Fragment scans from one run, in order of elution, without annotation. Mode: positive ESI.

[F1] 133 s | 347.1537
'185.0806' '100'
'139.0406' '21'
'125.0600' '14'
'209.0772' '13'
'165.0561' '10'
'110.0345' '9'
'154.0612' '9'
'216.1095' '9'
'289.2159' '9'
'134.0774' '8'

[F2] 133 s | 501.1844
'137.0571' '100'
'181.0517' '58'
'422.7064' '34'
'448.5093' '33'
'170.0485' '31'
'331.1892' '30'
'96.0417' '29'
'116.0658' '28'
'265.1370' '28'
'161.1031' '27'

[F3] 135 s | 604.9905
'598.9623' '100'
'337.1545' '89'
'599.6284' '86'
'599.2821' '74'
'512.2440' '67'
'332.1510' '63'
'280.1317' '61'
'538.5969' '51'
'259.1021' '47'
'422.1973' '47'

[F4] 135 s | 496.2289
'185.0798' '100'
'227.0942' '15'
'170.0553' '13'
'311.1140' '13'
'125.0591' '13'
'251.0928' '12'
'186.0827' '11'
'209.0806' '11'
'299.1068' '11'
'133.0515' '10'

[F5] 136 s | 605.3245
'182.0811' '100'
'346.1566' '75'
'603.6727' '75'
'599.6212' '73'
'585.8625' '71'
'343.1485' '67'
'476.2303' '67'
'600.3832' '60'
'386.1833' '58'
'128.0553' '56'

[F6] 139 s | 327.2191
'285.2799' '100'
'267.2674' '22'
'303.2886' '22'
'286.2813' '15'
'325.1591' '15'
'133.0862' '13'
'201.1844' '10'
'177.1089' '9'
'304.2894' '9'
'268.2724' '9'

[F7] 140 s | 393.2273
'216.0862' '100'
'241.0920' '64'
'301.1767' '62'
'169.0959' '53'
'391.2790' '53'
'161.0956' '51'
'254.9996' '51'
'192.2396' '49'
'215.1404' '49'
'272.1167' '49'

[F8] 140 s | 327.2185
'285.2786' '100'
'133.0853' '50'
'303.2891' '35'
'286.2816' '30'
'267.2690' '19'
'109.1006' '13'
'177.1112' '11'
'136.0777' '9'
'268.2706' '9'
'197.1273' '9'

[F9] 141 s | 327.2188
'285.2795' '100'
'133.0853' '32'
'303.2905' '30'
'286.2829' '22'
'267.2697' '19'
'177.1129' '12'
'136.0759' '11'
'201.1843' '11'
'127.0739' '11'
'325.1705' '8'

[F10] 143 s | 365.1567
'363.1609' '100'
'239.1572' '53'
'267.1479' '53'
'165.0893' '45'
'207.0754' '45'
'211.0684' '43'
'235.1281' '43'
'299.9942' '43'
'162.0710' '41'
'221.1303' '41'

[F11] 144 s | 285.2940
'283.1513' '100'
'149.1330' '53'
'159.1389' '45'
'215.1996' '38'
'187.1728' '35'
'163.1448' '34'
'103.0764' '32'
'125.0969' '29'
'167.1430' '28'
'117.0937' '27'

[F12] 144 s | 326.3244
'285.2784' '100'
'267.2684' '16'
'286.2789' '15'
'201.1861' '9'
'97.1007' '9'
'205.1944' '8'
'123.1150' '8'
'303.2863' '7'
'268.2722' '7'
'324.1479' '6'

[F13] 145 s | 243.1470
'197.1282' '100'
'132.1019' '65'
'198.1306' '24'
'153.0889' '14'
'133.1062' '12'
'241.1426' '11'
'225.1210' '8'
'229.0644' '7'
'151.1134' '6'
'215.1344' '6'

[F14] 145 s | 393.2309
'149.0259' '100'
'249.1629' '86'
'292.0380' '86'
'124.0840' '83'
'240.0907' '83'
'277.1178' '83'
'108.0858' '79'
'113.1118' '79'
'119.0556' '79'
'151.0792' '79'

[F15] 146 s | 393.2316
'149.0232' '100'
'123.0453' '74'
'167.0320' '69'
'216.0880' '56'
'199.0692' '48'
'229.1173' '46'
'196.1069' '44'
'209.0766' '41'
'249.1127' '39'
'120.0791' '38'

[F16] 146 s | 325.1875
'285.2786' '100'
'267.2703' '20'
'323.1506' '20'
'303.2927' '18'
'265.2534' '9'
'125.1315' '9'
'268.2730' '9'
'304.2961' '8'
'179.1664' '7'
'286.2831' '7'

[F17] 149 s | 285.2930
'283.1516' '100'
'215.1971' '44'
'103.0756' '43'
'117.0904' '39'
'149.1301' '37'
'177.1633' '37'
'173.1497' '32'
'265.1458' '31'
'131.1052' '30'
'125.0961' '26'

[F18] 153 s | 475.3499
'455.2552' '100'
'460.2810' '88'
'456.2538' '86'
'459.2806' '72'
'178.1131' '62'
'221.1413' '40'
'392.1210' '39'
'473.2685' '39'
'145.0701' '38'
'267.1315' '33'

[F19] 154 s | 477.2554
'475.3253' '100'
'459.2790' '30'
'460.2869' '15'
'133.0868' '12'
'443.1279' '9'
'338.1105' '9'
'139.0398' '9'
'149.0638' '9'
'309.1857' '9'
'388.1197' '8'

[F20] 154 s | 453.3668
'451.2181' '100'
'261.1349' '63'
'436.3341' '48'
'387.2310' '42'
'121.0380' '37'
'182.1538' '37'
'200.0918' '34'
'240.9964' '34'
'319.1795' '34'
'362.1505' '34'

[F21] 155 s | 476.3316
'459.2801' '100'
'476.3254' '85'
'460.2866' '52'
'177.1138' '25'
'337.0914' '22'
'131.0719' '21'
'287.1528' '20'
'115.0352' '20'
'129.0968' '20'
'281.1273' '20'

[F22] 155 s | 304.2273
'285.2815' '100'
'171.1180' '95'
'215.1299' '95'
'143.1170' '73'
'160.1331' '63'
'235.1314' '61'
'137.0590' '59'
'302.1946' '59'
'96.0613' '56'
'144.1187' '56'

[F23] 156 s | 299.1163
'257.2473' '100'
'275.2574' '39'
'239.2365' '29'
'258.2510' '24'
'276.2601' '19'
'297.1702' '19'
'283.1944' '16'
'205.1404' '14'
'117.0898' '12'
'109.1010' '11'

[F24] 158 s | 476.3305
'459.2797' '100'
'460.2866' '23'
'461.2828' '15'
'177.1085' '13'
'159.0005' '11'
'415.2556' '11'
'123.0366' '11'
'316.1180' '11'
'448.1012' '10'
'250.0144' '10'

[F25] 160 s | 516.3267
'499.2733' '100'
'500.2773' '34'
'177.1113' '22'
'349.1861' '15'
'503.3080' '14'
'501.2856' '11'
'111.0429' '11'
'195.1238' '10'
'239.0804' '10'
'447.1546' '9'

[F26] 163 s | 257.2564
'95.0875' '100'
'101.0965' '59'
'159.1459' '51'
'154.1322' '44'
'101.0725' '43'
'117.0850' '40'
'161.1108' '40'
'215.0432' '40'
'238.1346' '40'
'185.9871' '38'

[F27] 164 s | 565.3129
'547.3361' '100'
'563.1356' '71'
'419.1660' '30'
'194.0910' '28'
'298.0932' '25'
'487.4898' '25'
'563.7890' '25'
'507.5016' '24'
'102.0482' '23'
'120.0622' '23'

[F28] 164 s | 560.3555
'543.3026' '100'
'544.3029' '38'
'547.3301' '26'
'305.1561' '22'
'181.0495' '19'
'545.3054' '18'
'155.0750' '15'
'343.1067' '13'
'242.1583' '13'
'137.0613' '10'

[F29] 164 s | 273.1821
'258.9708' '100'
'236.1751' '95'
'271.1516' '74'
'232.0472' '67'
'125.9737' '64'
'256.0580' '64'
'124.0797' '62'
'249.1174' '62'
'151.1160' '59'
'170.1109' '59'

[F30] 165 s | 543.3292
'133.0848' '100'
'305.1570' '100'
'507.4950' '97'
'455.2492' '91'
'480.4872' '85'
'349.1847' '55'
'508.5123' '55'
'125.0582' '54'
'327.1628' '54'
'177.1116' '51'

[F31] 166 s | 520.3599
'503.3055' '100'
'133.0851' '42'
'504.3094' '37'
'219.1029' '28'
'177.1123' '20'
'221.1364' '14'
'498.4923' '14'
'353.2178' '14'
'459.2749' '11'
'265.1643' '10'

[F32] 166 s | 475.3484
'444.3047' '100'
'324.1680' '90'
'468.7625' '90'
'405.2318' '86'
'278.0986' '83'
'412.1013' '79'
'173.1309' '76'
'235.0886' '76'
'325.0994' '76'
'386.2145' '76'

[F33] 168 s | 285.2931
'103.0752' '100'
'283.1655' '97'
'117.0937' '86'
'215.2017' '79'
'145.1224' '76'
'247.2379' '73'
'149.1343' '61'
'199.1696' '61'
'127.1457' '59'
'109.1005' '49'

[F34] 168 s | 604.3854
'587.3254' '100'
'588.3310' '32'
'591.3550' '23'
'327.2035' '20'
'589.3388' '17'
'393.2086' '17'
'365.1343' '16'
'230.9975' '14'
'148.0426' '14'
'521.7308' '13'

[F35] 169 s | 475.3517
'332.2033' '100'
'258.0726' '96'
'393.1140' '96'
'155.1062' '92'
'188.0698' '92'
'279.1407' '92'
'330.1519' '92'
'398.2314' '92'
'401.1846' '92'
'114.0973' '88'

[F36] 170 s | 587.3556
'133.0856' '100'
'584.3990' '68'
'173.0851' '62'
'331.1776' '61'
'243.1251' '59'
'305.1625' '58'
'283.1733' '53'
'375.1941' '53'
'261.1337' '50'
'349.1837' '50'

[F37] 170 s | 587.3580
'133.0862' '100'
'177.1126' '53'
'305.1591' '51'
'455.2495' '44'
'243.1217' '32'
'525.2986' '30'
'99.0439' '23'
'131.0696' '23'
'287.1445' '23'
'261.1349' '22'

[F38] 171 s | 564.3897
'547.3291' '100'
'177.1120' '25'
'548.3418' '25'
'503.2993' '23'
'133.0856' '22'
'561.5276' '22'
'327.2091' '20'
'550.3454' '19'
'544.3179' '16'
'549.3406' '15'

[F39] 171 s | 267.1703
'249.1113' '100'
'265.1378' '42'
'247.1275' '41'
'249.1489' '35'
'250.1151' '28'
'144.0495' '26'
'99.0460' '25'
'134.0591' '25'
'231.0982' '25'
'115.0763' '24'

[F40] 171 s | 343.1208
'181.0485' '100'
'163.0753' '38'
'325.0917' '19'
'326.0923' '10'
'182.0491' '9'
'137.0589' '8'
'105.0323' '8'
'199.0616' '8'
'164.0785' '8'
'223.1246' '7'

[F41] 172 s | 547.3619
'133.0856' '100'
'177.1117' '57'
'545.2011' '18'
'178.1196' '16'
'459.2812' '15'
'285.1315' '14'
'290.7757' '14'
'415.2594' '14'
'309.1862' '13'
'102.0542' '12'

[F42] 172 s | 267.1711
'249.1123' '100'
'249.1449' '52'
'115.0523' '40'
'173.0598' '40'
'128.0584' '32'
'129.0702' '29'
'209.1165' '28'
'191.1276' '27'
'205.0493' '27'
'106.0493' '26'

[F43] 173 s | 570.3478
'361.1636' '100'
'145.0606' '78'
'567.3162' '78'
'249.1067' '71'
'307.1440' '57'
'159.0958' '55'
'286.0976' '51'
'397.2105' '51'
'473.6783' '49'
'225.8861' '47'

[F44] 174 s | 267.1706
'249.1131' '100'
'129.0652' '25'
'222.1191' '25'
'203.0727' '23'
'117.0884' '22'
'208.1270' '22'
'205.0905' '20'
'251.1876' '19'
'265.1418' '19'
'250.1179' '19'

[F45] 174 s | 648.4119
'631.3522' '100'
'632.3535' '36'
'635.3926' '18'
'337.1100' '15'
'393.2146' '12'
'285.1297' '11'
'609.6111' '10'
'305.1596' '9'
'121.0271' '9'
'164.1202' '9'

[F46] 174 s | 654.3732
'181.0468' '100'
'652.4134' '93'
'151.0400' '80'
'636.3870' '70'
'114.0974' '68'
'635.3880' '68'
'640.5211' '66'
'217.0900' '61'
'233.1145' '57'
'291.1523' '57'

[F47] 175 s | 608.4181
'591.3597' '100'
'267.1597' '39'
'353.2194' '35'
'547.3229' '32'
'133.0841' '25'
'177.1113' '23'
'605.3602' '20'
'606.3680' '20'
'475.2201' '18'
'285.2895' '18'

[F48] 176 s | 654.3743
'652.4136' '100'
'635.3864' '85'
'238.1531' '58'
'105.0383' '56'
'285.1341' '54'
'183.0354' '52'
'337.0966' '52'
'292.1675' '48'
'367.2136' '48'
'651.3034' '48'

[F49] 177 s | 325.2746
'285.2785' '100'
'163.1314' '45'
'107.0691' '18'
'286.2813' '17'
'303.2870' '16'
'267.2655' '14'
'137.0603' '12'
'304.2982' '12'
'295.1344' '10'
'110.0688' '9'

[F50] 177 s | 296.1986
'257.2481' '100'
'239.2362' '32'
'177.1120' '18'
'133.0840' '14'
'258.2509' '14'
'240.2375' '14'
'275.2612' '14'
'132.1049' '13'
'237.2365' '9'
'124.0797' '9'

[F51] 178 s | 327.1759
'285.2778' '100'
'137.0586' '36'
'303.2894' '26'
'286.2839' '23'
'163.0747' '22'
'267.2669' '21'
'295.1363' '18'
'163.1333' '13'
'133.0838' '12'
'107.0487' '9'

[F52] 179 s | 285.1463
'139.1125' '100'
'274.7073' '82'
'103.0805' '77'
'261.0417' '68'
'201.1957' '55'
'125.0947' '52'
'153.0874' '43'
'243.1803' '43'
'247.0837' '43'
'262.2445' '43'

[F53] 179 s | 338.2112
'133.0848' '100'
'219.1214' '95'
'177.1122' '78'
'197.1107' '56'
'175.0964' '54'
'99.0442' '52'
'241.1338' '52'
'263.1482' '41'
'285.1671' '39'
'298.9716' '37'

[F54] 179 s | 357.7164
'349.1827' '100'
'349.6851' '43'
'338.1957' '39'
'163.0759' '32'
'346.7084' '25'
'355.7585' '22'
'177.1115' '18'
'338.6936' '15'
'347.2030' '14'
'114.0910' '13'

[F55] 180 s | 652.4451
'337.1043' '100'
'393.1984' '98'
'635.3829' '89'
'650.3999' '80'
'133.0853' '73'
'636.3801' '68'
'227.0591' '66'
'134.0890' '59'
'309.1668' '57'
'365.1360' '57'

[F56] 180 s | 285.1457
'103.0747' '100'
'251.1222' '98'
'265.2538' '98'
'129.0893' '91'
'209.1637' '89'
'283.1492' '89'
'149.1332' '82'
'223.1307' '77'
'209.1847' '70'
'202.1868' '66'

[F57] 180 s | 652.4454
'635.3867' '100'
'177.1125' '22'
'265.1638' '21'
'636.3853' '20'
'133.0850' '18'
'337.1058' '18'
'309.1670' '18'
'393.1930' '17'
'221.1354' '14'
'164.0769' '10'

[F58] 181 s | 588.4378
'578.8244' '100'
'578.3226' '97'
'287.1551' '95'
'325.1963' '80'
'366.1379' '80'
'586.8055' '75'
'139.0891' '72'
'305.1625' '70'
'247.0776' '68'
'201.0802' '65'

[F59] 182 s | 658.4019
'656.3578' '100'
'637.4000' '80'
'392.6882' '77'
'656.6929' '74'
'162.0852' '71'
'513.2642' '71'
'187.1439' '69'
'120.0753' '66'
'139.0492' '66'
'141.0633' '66'

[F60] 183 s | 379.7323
'371.1981' '100'
'360.2069' '38'
'248.1396' '36'
'371.7002' '21'
'368.7176' '19'
'360.7112' '19'
'303.1436' '12'
'318.1649' '12'
'189.1093' '12'
'372.1990' '11'

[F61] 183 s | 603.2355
'265.1105' '100'
'415.1646' '74'
'197.0791' '72'
'267.1124' '68'
'163.1156' '53'
'167.0777' '53'
'252.1125' '53'
'331.1189' '53'
'120.0818' '51'
'154.1223' '51'

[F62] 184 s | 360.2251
'163.0752' '100'
'351.2017' '42'
'133.0861' '41'
'263.1478' '35'
'177.1123' '35'
'343.1539' '33'
'219.1252' '26'
'113.0592' '26'
'285.1574' '26'
'241.1329' '22'

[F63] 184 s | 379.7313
'371.1976' '100'
'248.1387' '89'
'368.7195' '37'
'189.1123' '28'
'371.6994' '27'
'360.2047' '22'
'361.2090' '21'
'373.7169' '19'
'177.1120' '18'
'171.1040' '17'

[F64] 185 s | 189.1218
'125.0956' '100'
'171.1007' '66'
'97.0998' '27'
'135.0799' '23'
'107.0848' '18'
'172.1052' '17'
'143.1070' '15'
'115.0528' '9'
'127.1009' '9'
'153.0969' '9'

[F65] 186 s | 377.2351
'189.1117' '100'
'171.1013' '93'
'172.1029' '22'
'190.1177' '17'
'125.0961' '16'
'340.2087' '8'
'107.0861' '8'
'290.7047' '7'
'375.1989' '7'
'248.1397' '7'

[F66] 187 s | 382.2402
'133.0854' '100'
'285.1617' '52'
'177.1109' '43'
'241.1361' '40'
'263.1471' '39'
'373.2137' '39'
'305.1598' '37'
'219.1227' '37'
'155.0687' '31'
'221.1352' '28'

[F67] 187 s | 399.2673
'393.2099' '100'
'382.2199' '52'
'390.7335' '50'
'393.7104' '24'
'133.0856' '17'
'391.2351' '15'
'382.7245' '15'
'394.2176' '12'
'383.2118' '10'
'391.7365' '7'

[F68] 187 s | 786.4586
'773.2637' '100'
'403.1185' '94'
'784.4905' '86'
'179.0709' '67'
'446.1958' '67'
'165.0537' '64'
'349.1521' '64'
'388.1434' '64'
'151.0770' '61'
'227.1070' '61'

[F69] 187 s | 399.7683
'393.2097' '100'
'390.7303' '54'
'382.7218' '51'
'393.7132' '47'
'382.2175' '47'
'391.2325' '30'
'208.1015' '22'
'394.2119' '20'
'392.7447' '14'
'133.0854' '13'

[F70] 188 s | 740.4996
'723.4381' '100'
'724.4387' '82'
'177.1113' '43'
'721.4119' '37'
'736.4135' '37'
'629.2399' '36'
'221.1454' '35'
'441.2635' '35'
'414.1058' '33'
'133.0887' '32'

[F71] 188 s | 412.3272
'210.1491' '100'
'182.1544' '49'
'404.2385' '49'
'410.2193' '37'
'100.1158' '34'
'406.2473' '34'
'183.1565' '29'
'326.2820' '26'
'392.1817' '24'
'133.0854' '22'

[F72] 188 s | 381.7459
'373.2130' '100'
'362.2220' '54'
'373.7106' '50'
'133.0866' '41'
'371.2347' '31'
'232.1358' '26'
'199.1220' '24'
'370.7353' '23'
'254.1453' '22'
'379.1765' '22'

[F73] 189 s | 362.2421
'163.0747' '100'
'133.0860' '61'
'221.1368' '58'
'155.1001' '45'
'199.1241' '41'
'105.0317' '38'
'177.1128' '36'
'243.1507' '31'
'345.1510' '29'
'265.1704' '27'

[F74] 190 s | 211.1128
'149.0594' '100'
'105.0336' '45'
'150.0625' '23'
'106.0376' '8'
'167.1292' '5'
'107.0426' '5'
'109.1011' '4'
'139.1103' '4'
'191.0728' '4'
'191.1030' '4'

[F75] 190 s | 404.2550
'241.1353' '100'
'285.1591' '85'
'133.0857' '68'
'395.7252' '52'
'307.1798' '48'
'219.1217' '45'
'177.1121' '40'
'99.0416' '36'
'395.2209' '34'
'329.6924' '34'

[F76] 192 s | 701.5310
'619.4089' '100'
'520.1835' '90'
'215.0326' '87'
'225.0742' '80'
'286.1195' '80'
'633.3610' '77'
'640.9589' '77'
'642.7168' '77'
'683.5054' '77'
'698.7094' '77'

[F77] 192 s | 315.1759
'107.0489' '100'
'133.0647' '64'
'149.0597' '37'
'108.0524' '13'
'150.0630' '11'
'177.0897' '10'
'134.0661' '8'
'191.1071' '8'
'235.1339' '7'
'105.0345' '6'

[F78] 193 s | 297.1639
'257.2493' '100'
'275.2599' '36'
'133.0646' '32'
'107.0474' '19'
'105.0689' '17'
'258.2473' '15'
'191.1085' '14'
'295.1487' '13'
'268.7267' '13'
'115.0742' '12'

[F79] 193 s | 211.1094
'149.0601' '100'
'105.0335' '33'
'150.0633' '11'
'106.0357' '6'

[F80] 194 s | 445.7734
'233.0787' '100'
'437.2376' '77'
'434.7611' '45'
'435.2591' '39'
'437.7373' '35'
'234.0811' '28'
'426.2413' '26'
'133.0854' '16'
'438.2386' '14'
'443.2732' '14'

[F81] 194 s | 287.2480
'184.1698' '100'
'285.2772' '39'
'185.1712' '14'
'163.1487' '14'
'103.0720' '11'
'167.1420' '10'
'107.0817' '8'
'175.1130' '8'
'195.1423' '8'
'261.2411' '7'

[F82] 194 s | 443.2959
'233.0782' '100'
'437.2366' '20'
'434.7577' '19'
'426.7481' '11'
'234.0813' '11'
'441.2458' '9'
'436.7751' '9'
'435.2603' '8'
'437.7383' '8'
'133.0821' '6'

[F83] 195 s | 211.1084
'149.0599' '100'
'105.0334' '51'
'106.0369' '10'
'150.0631' '8'
'123.0486' '5'

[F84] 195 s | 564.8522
'556.8127' '100'
'556.3110' '76'
'545.3125' '63'
'554.3324' '62'
'562.3429' '62'
'553.8307' '44'
'133.0853' '42'
'563.3489' '37'
'562.8455' '31'
'155.0717' '22'

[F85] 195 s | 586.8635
'575.8447' '100'
'578.3236' '99'
'584.3561' '66'
'584.8587' '54'
'576.3454' '53'
'393.2096' '52'
'585.3614' '52'
'437.2322' '35'
'481.2519' '30'
'576.8393' '30'

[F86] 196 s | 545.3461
'337.1050' '100'
'181.0503' '90'
'343.1035' '35'
'338.1086' '27'
'543.3115' '24'
'133.0868' '24'
'233.0777' '20'
'185.0801' '19'
'527.1725' '19'
'534.2914' '17'

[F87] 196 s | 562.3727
'556.3069' '100'
'553.8327' '57'
'554.3312' '54'
'556.8096' '45'
'155.0702' '29'
'393.2122' '27'
'554.8362' '23'
'545.8187' '20'
'111.0445' '19'
'557.3095' '18'

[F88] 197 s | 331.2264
'149.0613' '100'
'278.1782' '30'
'287.1250' '26'
'243.0749' '20'
'317.1156' '19'
'105.0331' '18'
'149.0967' '18'
'154.1569' '17'
'182.0737' '17'
'241.1044' '17'

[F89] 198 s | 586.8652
'578.3197' '100'
'584.3547' '89'
'575.8429' '76'
'578.8218' '53'
'584.8607' '40'
'576.3485' '38'
'585.3593' '31'
'133.0852' '31'
'579.3221' '16'
'567.3345' '15'

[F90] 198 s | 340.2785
'163.0751' '100'
'199.1802' '36'
'100.1122' '35'
'227.1735' '30'
'209.1675' '29'
'338.1098' '27'
'182.1510' '25'
'111.0430' '24'
'276.7265' '22'
'105.0315' '19'

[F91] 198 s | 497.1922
'151.0395' '100'
'313.0894' '23'
'169.0492' '20'
'185.0814' '18'
'295.0823' '16'
'314.0959' '13'
'494.2649' '12'
'123.0432' '11'
'495.2764' '11'
'479.5769' '11'

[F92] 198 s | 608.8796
'600.3347' '100'
'598.3605' '88'
'606.8705' '85'
'606.3707' '82'
'597.8615' '49'
'600.8369' '45'
'599.3558' '42'
'133.0866' '40'
'607.3734' '33'
'481.2608' '31'

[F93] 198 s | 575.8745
'567.3301' '100'
'567.8323' '59'
'133.0860' '55'
'568.3293' '53'
'365.1387' '52'
'320.1251' '36'
'539.1935' '36'
'574.3634' '27'
'257.1440' '26'
'438.2506' '26'

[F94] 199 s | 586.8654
'578.3217' '100'
'584.3594' '96'
'575.8438' '81'
'584.8617' '79'
'578.8251' '70'
'585.3561' '63'
'567.3303' '52'
'576.3463' '52'
'579.3187' '33'
'576.8389' '28'

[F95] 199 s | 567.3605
'565.3246' '100'
'133.0848' '74'
'195.1200' '46'
'299.1480' '46'
'134.0430' '39'
'403.3099' '39'
'337.1056' '38'
'511.4012' '36'
'200.0721' '35'
'209.0813' '35'

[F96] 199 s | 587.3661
'578.3190' '100'
'584.8583' '82'
'575.8365' '70'
'584.3555' '63'
'578.8210' '62'
'576.3441' '51'
'133.0874' '45'
'492.2775' '39'
'567.8383' '39'
'579.3231' '39'

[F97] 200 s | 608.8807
'606.3699' '100'
'600.3359' '87'
'597.8577' '72'
'606.8699' '72'
'600.8344' '49'
'607.3673' '46'
'133.0859' '32'
'598.3602' '29'
'601.3399' '25'
'536.3132' '16'

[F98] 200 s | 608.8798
'600.3348' '100'
'606.3743' '81'
'606.8702' '76'
'597.8562' '70'
'600.8362' '33'
'598.3591' '29'
'589.3433' '26'
'607.3701' '26'
'598.8602' '24'
'601.3353' '23'

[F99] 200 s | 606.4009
'600.3384' '100'
'598.3599' '57'
'597.8600' '54'
'600.8353' '53'
'598.8576' '26'
'481.2646' '22'
'133.0851' '20'
'601.3414' '18'
'437.2386' '15'
'599.3741' '13'

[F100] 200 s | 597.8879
'589.3408' '100'
'177.1150' '42'
'589.8441' '42'
'595.3524' '33'
'313.0854' '33'
'305.1524' '27'
'437.2393' '25'
'133.0856' '25'
'586.8030' '25'
'291.0851' '24'

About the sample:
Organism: Homo sapiens
MS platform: maXis
Study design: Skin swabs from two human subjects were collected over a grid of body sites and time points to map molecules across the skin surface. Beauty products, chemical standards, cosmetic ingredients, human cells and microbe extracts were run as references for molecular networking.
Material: skin swab
Project: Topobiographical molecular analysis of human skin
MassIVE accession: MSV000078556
